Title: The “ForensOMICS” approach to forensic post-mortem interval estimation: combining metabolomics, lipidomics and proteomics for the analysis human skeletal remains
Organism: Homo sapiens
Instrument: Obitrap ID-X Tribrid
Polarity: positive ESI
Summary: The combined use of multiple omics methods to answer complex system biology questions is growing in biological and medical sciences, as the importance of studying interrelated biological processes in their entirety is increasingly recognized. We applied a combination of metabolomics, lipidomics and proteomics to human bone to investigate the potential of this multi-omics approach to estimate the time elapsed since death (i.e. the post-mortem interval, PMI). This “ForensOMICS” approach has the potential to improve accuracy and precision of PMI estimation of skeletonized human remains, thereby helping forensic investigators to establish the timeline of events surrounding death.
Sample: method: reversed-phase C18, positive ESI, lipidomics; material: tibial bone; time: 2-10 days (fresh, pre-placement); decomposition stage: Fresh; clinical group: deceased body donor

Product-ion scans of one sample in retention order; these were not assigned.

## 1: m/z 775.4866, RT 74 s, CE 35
417.124 100
387.150 84
221.857 85
196.235 77
93.880 39
89.060 76
88.977 38
85.893 46

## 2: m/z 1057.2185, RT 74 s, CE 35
1018.868 100
723.430 100
253.275 77
214.226 94
204.009 64
118.886 54
101.139 44

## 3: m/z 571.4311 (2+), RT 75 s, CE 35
863.757 18
716.675 18
555.437 46
443.953 17
429.267 25
390.817 39
371.229 38
368.826 20
273.466 16
247.907 16
177.113 47
173.465 80
173.456 100
133.086 94

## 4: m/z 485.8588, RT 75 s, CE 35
346.301 31
319.795 31
207.118 35
206.105 37
181.066 29
133.086 46
131.167 28
111.066 30
89.060 100

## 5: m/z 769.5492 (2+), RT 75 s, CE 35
1522.937 9
1484.806 9
1143.397 9
1136.702 9
784.490 8
769.544 13
761.035 11
385.370 11
243.152 18
221.138 10
177.113 25
175.097 10
173.459 100
133.086 71

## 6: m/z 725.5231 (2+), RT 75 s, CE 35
1242.235 10
1206.369 9
1081.804 11
1042.132 10
602.228 9
478.986 9
431.892 9
241.132 8
221.139 12
177.112 26
173.462 100
173.453 14
171.665 7
133.086 49

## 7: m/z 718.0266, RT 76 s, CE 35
691.474 26
642.620 24
590.733 25
527.813 28
370.985 24
249.153 24
133.087 65
89.060 100
86.929 24
84.864 22

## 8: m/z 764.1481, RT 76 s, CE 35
681.656 53
456.429 41
308.929 38
210.139 35
177.112 100
133.086 77
115.056 29
110.980 30
89.060 68
87.044 26

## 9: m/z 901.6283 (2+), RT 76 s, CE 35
1452.781 13
890.954 13
611.024 12
603.533 24
494.195 12
317.821 11
308.876 11
268.634 14
206.841 10
173.466 52
173.456 100
159.284 10

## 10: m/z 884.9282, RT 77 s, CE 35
822.250 56
561.320 63
396.945 53
314.079 52
291.157 56
227.201 88
211.085 58
177.113 81
133.086 100
105.977 33

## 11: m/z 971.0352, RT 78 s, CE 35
548.612 49
411.780 37
370.245 40
334.290 36
327.930 45
224.834 32
177.112 53
162.883 33
152.196 27
133.086 100
125.870 27
121.886 25

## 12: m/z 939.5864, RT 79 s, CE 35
936.871 35
723.578 26
551.338 24
548.215 23
498.732 32
406.093 30
381.045 24
289.996 23
221.140 40
198.102 22
194.276 24
177.113 43
173.464 100
173.455 73

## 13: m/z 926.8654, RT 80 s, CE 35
888.132 9
811.289 11
657.433 10
656.236 12
639.931 11
626.069 15
495.337 9
413.601 11
386.816 10
292.692 10
221.139 17
187.155 9
177.113 17
173.462 100

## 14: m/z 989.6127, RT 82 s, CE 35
888.148 51
826.976 51
822.846 57
634.848 52
480.268 54
430.988 48
398.899 53
366.832 53
245.978 44
192.021 42
187.137 41
133.086 100

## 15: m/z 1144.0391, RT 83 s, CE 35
1125.562 100
878.582 100
838.742 92
770.311 84
696.347 78
408.357 74
375.706 99
283.316 73
278.280 74
262.121 76
204.167 74
169.134 86
161.139 70
135.014 69

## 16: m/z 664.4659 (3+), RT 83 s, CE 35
1925.638 6
1399.883 6
664.467 100
647.438 17
608.395 8
552.336 6
499.615 5
496.271 12
495.266 5
440.210 9
277.217 8
233.190 5
177.112 13
173.460 47

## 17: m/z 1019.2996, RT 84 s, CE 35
895.543 48
824.340 51
769.582 56
400.334 52
267.012 44
185.839 36
156.007 36
133.086 100
109.930 32

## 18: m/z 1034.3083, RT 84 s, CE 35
1002.997 38
931.018 31
295.197 28
290.067 31
277.306 33
238.764 28
221.139 42
214.792 32
177.113 32
144.874 21
134.176 22
133.086 100
126.910 20
108.905 18

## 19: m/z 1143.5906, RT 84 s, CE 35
1045.230 94
617.457 100
480.533 91
180.787 74
165.820 81
126.140 67

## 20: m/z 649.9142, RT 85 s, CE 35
440.695 50
438.126 43
384.092 53
177.113 75
172.805 43
161.950 44
133.086 75
98.066 36
89.060 100
87.044 72

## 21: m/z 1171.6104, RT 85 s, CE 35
1132.828 95
503.056 100
400.412 92
342.800 82
283.809 82
161.089 66
155.972 68
155.862 67
147.064 66
137.943 58
135.140 63
112.948 59

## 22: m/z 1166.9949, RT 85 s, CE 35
949.879 100
773.286 89
755.880 81
627.603 86
447.543 82
284.305 74
272.909 70
272.812 69
248.833 68
171.077 80
155.929 60
143.082 72
142.949 58
110.921 52

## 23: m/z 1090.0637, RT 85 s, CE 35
1060.514 100
737.064 92
344.075 84
330.095 74
302.231 77
300.025 75
197.870 82
112.846 53

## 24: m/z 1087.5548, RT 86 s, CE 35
786.369 100
271.268 76
267.118 90
117.856 57
107.971 48

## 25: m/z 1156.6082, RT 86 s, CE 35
1119.239 94
1061.302 98
763.547 88
654.738 86
335.356 91
259.983 100
252.843 87
241.727 92
208.228 66
192.836 86
161.830 78
157.072 76
131.920 64

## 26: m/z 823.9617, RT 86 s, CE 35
816.811 100
702.093 77
639.003 98
508.015 87
318.207 96
285.141 81
198.799 83
164.861 73
118.983 54
89.060 59

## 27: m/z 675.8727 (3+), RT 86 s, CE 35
1134.237 23
613.701 23
505.308 23
463.338 24
221.140 31
194.227 18
177.113 46
175.097 22
173.465 54
173.456 100
156.182 18

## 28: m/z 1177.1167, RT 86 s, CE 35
1038.504 100
467.662 79
451.830 88
410.204 92
303.320 74
254.713 83
245.234 74
171.077 84

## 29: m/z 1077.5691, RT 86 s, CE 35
938.380 97
841.308 100
777.765 95
367.172 85
353.357 85
265.282 86
207.866 73
171.963 84
160.046 74
121.012 59
103.111 51

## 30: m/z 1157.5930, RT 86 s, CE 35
1157.605 100
1145.564 66
1144.246 75
882.903 62
605.277 62
558.503 69
551.872 62
527.367 63
426.925 56
354.845 56
171.076 71
130.837 43
124.046 40

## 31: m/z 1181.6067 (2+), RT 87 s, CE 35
1181.591 6
1172.563 7
1130.809 6
1015.526 6
513.661 5
435.508 6
430.084 7
391.522 6
355.407 6
271.239 5
260.463 5
241.725 6
173.460 100
161.179 4

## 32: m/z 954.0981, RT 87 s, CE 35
947.892 87
815.194 85
708.823 87
656.920 83
647.151 87
634.061 82
381.428 76
323.783 88
273.151 79
182.819 70
133.086 100

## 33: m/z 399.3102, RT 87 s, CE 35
399.310 100
334.836 4
177.083 4
156.903 4
129.055 7
125.068 4
86.870 4
71.085 4

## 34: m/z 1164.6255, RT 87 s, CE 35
743.374 62
687.327 56
502.686 51
333.188 54
275.929 44
219.899 43
210.991 41
171.077 100
129.145 33
129.103 34
128.028 34
108.971 27

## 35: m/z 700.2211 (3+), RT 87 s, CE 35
1259.259 6
1125.681 6
843.195 6
683.534 12
614.644 5
610.044 5
455.787 5
434.112 6
358.984 5
260.007 5
177.112 6
173.461 100
168.197 4
162.193 4

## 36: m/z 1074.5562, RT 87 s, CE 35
1032.649 94
913.256 95
910.098 100
248.900 93
173.092 66
112.870 48
102.017 63

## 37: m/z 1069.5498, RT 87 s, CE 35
1069.536 100
1057.531 79
890.784 75
694.082 69
565.207 72
373.207 83
221.199 63
172.209 64
171.077 92
168.992 56
162.887 56
150.099 57
129.089 53
129.050 53

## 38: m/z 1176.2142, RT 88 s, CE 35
1171.364 70
1087.057 68
801.017 60
689.354 60
595.281 59
583.079 57
287.967 56
265.314 48
171.121 48
171.077 100
159.984 44

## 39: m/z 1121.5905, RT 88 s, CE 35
616.682 100
581.643 88
552.685 98
527.887 87
449.509 83
374.921 90
248.769 81
171.077 90
139.855 67
129.102 71
117.121 50

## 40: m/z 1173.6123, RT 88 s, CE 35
1173.608 100
1084.201 61
732.071 61
699.898 65
625.558 63
447.532 54
402.988 60
264.209 53
249.106 56
247.265 50
171.077 65
155.082 51
140.963 43

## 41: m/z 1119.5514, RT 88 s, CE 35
1098.183 78
817.216 75
791.854 69
529.408 68
518.650 75
477.692 75
261.112 63
243.170 67
239.811 51
217.122 55
203.248 69
171.077 100
119.106 46
115.144 39

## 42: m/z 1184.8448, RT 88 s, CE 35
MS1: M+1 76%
1096.257 70
928.749 60
822.350 55
744.998 57
667.780 54
553.244 58
509.535 62
504.711 54
240.134 59
233.813 61
171.077 100
127.087 60
110.083 32
109.110 32

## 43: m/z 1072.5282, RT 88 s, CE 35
1072.539 100
1051.509 56
290.869 36
275.180 36
171.077 72
155.082 35
127.087 40
117.119 27
115.988 22
114.055 26
108.904 22

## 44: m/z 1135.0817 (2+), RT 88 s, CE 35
1987.447 6
1334.236 6
1333.426 6
1092.362 6
999.924 6
632.649 5
567.893 6
522.241 5
502.133 5
297.154 4
284.164 5
225.562 5
173.460 100
171.077 10

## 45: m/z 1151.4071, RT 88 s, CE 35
1128.193 51
1003.326 55
968.036 60
810.431 43
567.154 58
478.279 46
212.856 40
208.056 43
206.983 38
193.065 41
180.222 40
171.077 100
143.081 40
127.087 61

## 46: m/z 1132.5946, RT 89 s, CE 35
1128.303 100
981.367 86
949.918 78
923.284 81
760.598 97
720.361 83
526.840 78
443.117 67
409.688 80
357.299 70
284.172 71
228.954 68
224.794 61
127.087 59

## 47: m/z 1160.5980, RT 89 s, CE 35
1160.588 100
1142.075 41
994.019 35
955.557 37
945.748 42
819.449 36
649.664 34
647.863 33
594.256 32
491.928 32
419.785 33
401.165 33
313.933 35
143.082 41

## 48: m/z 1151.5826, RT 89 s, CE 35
1151.577 100
1145.620 36
948.494 30
412.994 27
404.028 28
371.329 28
365.276 29
300.194 26
278.269 26
244.925 28
194.901 27
171.077 61
155.082 39
127.087 25

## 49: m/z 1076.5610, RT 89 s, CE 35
1076.550 100
815.527 43
730.589 57
688.635 37
338.024 34
311.880 37
270.117 39
171.077 93
155.082 45
144.143 30
143.082 35
129.102 29
127.087 53
126.060 25

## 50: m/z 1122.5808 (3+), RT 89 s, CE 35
1682.099 31
1272.173 27
1107.760 34
988.506 28
916.236 26
908.454 27
807.247 26
381.101 30
258.449 24
222.286 24
200.821 25
173.465 73
173.456 100
171.077 27

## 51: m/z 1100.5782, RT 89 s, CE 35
1100.563 100
1071.252 29
805.265 23
612.980 25
576.282 25
397.983 24
250.015 25
218.164 24
184.128 20
171.077 55
169.098 26
143.082 27

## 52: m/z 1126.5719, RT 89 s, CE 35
1126.566 100
1118.251 27
728.056 30
677.758 29
623.321 31
518.886 28
385.378 30
228.021 26
171.077 56
155.082 35
143.082 32
129.103 19
129.085 23
127.087 28

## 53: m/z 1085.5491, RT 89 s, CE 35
1085.539 100
976.587 29
955.717 26
729.989 30
542.753 27
369.179 27
268.131 24
226.120 29
171.077 48
155.081 30
143.082 32
128.076 21
128.071 18
115.087 18

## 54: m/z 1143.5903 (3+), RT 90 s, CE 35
1421.629 16
1352.682 15
1252.481 15
1237.573 16
1071.801 16
601.601 14
226.119 18
209.268 12
173.459 100
171.077 17
158.444 11

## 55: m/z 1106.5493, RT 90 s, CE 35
980.436 79
562.255 73
515.654 74
361.305 69
286.021 100
255.772 72
242.151 70
226.119 85
129.102 65
120.082 56
108.960 40

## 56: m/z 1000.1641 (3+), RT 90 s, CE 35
1925.852 11
1925.578 17
1924.522 12
967.113 10
813.872 9
697.809 10
416.781 9
214.700 8
212.103 8
210.243 8
185.094 8
173.463 100
173.453 26
171.077 21

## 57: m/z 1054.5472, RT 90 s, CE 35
965.128 83
185.082 71
167.050 58
157.150 65
155.082 100
133.087 54
129.102 54
120.081 49
116.021 45

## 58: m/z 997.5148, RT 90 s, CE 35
997.500 100
602.555 17
599.082 15
564.204 18
537.309 15
477.936 16
462.304 16
366.422 14
313.189 15
171.077 27
155.082 30
133.086 16
128.071 17
127.087 16

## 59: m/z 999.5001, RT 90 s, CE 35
999.514 100
912.995 42
704.879 40
674.333 36
598.738 39
559.174 37
492.216 35
413.075 34
289.943 31
237.062 31
226.120 51
221.041 38
171.077 79
127.087 39

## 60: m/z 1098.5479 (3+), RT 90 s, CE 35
1091.910 6
1066.533 7
995.997 7
483.241 5
478.240 5
456.953 5
404.411 5
310.651 6
268.129 5
246.836 5
205.421 4
173.458 100
169.135 4
